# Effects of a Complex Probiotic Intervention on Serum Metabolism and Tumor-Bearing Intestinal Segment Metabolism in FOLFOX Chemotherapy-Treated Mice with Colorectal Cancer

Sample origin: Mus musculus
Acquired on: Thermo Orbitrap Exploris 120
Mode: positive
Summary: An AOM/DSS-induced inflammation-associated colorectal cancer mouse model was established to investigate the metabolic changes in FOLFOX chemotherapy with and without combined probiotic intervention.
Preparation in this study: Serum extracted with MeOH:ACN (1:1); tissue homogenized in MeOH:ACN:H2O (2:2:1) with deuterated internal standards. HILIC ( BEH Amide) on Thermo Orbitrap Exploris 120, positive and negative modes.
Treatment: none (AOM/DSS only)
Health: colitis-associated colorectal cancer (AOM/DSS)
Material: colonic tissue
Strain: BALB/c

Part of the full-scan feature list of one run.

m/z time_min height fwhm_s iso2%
164.082 2.19 1.1e5 33 -
213.123 2.19 1.0e5 27 -
487.178 2.21 1.5e6 3 -
282.049 2.21 1.5e6 3 7
165.065 2.21 4.7e5 35 -
355.136 2.21 3.4e5 4 -
512.174 2.21 2.9e5 3 -
113.107 2.21 1.8e5 7 -
367.026 2.21 1.6e5 3 -
351.052 2.21 1.6e5 3 -
357.152 2.21 1.4e5 4 -
326.083 2.21 1.1e5 3 -
88.087 2.22 8.7e5 4 -
318.202 2.22 1.7e5 4 -
263.139 2.23 1.9e6 4 -
498.356 2.23 9.0e5 3 -
160.133 2.23 3.3e5 4 -
144.065 2.23 2.4e5 4 -
265.154 2.23 1.3e5 4 -
102.066 2.24 8.9e5 18 -
346.259 2.24 5.4e5 2 -
155.129 2.24 4.7e5 36 -
258.170 2.24 4.3e5 5 -
205.982 2.24 2.4e5 7 -
190.008 2.24 1.8e5 7 -
344.243 2.24 1.6e5 2 -
258.054 2.24 1.5e5 7 -
117.066 2.24 1.0e5 28 -
99.092 2.26 7.5e5 22 -
221.095 2.26 6.1e5 4 -
149.071 2.26 1.8e5 33 -
482.324 2.26 1.6e5 5 -
484.340 2.26 1.5e5 3 -
328.212 2.26 1.3e5 3 -
274.176 2.26 1.2e5 3 -
424.306 2.27 1.6e5 3 -
415.303 2.27 1.1e5 3 -
258.108 2.29 1.0e6 5 -
318.227 2.29 3.4e5 2 -
126.066 2.29 3.0e5 8 -
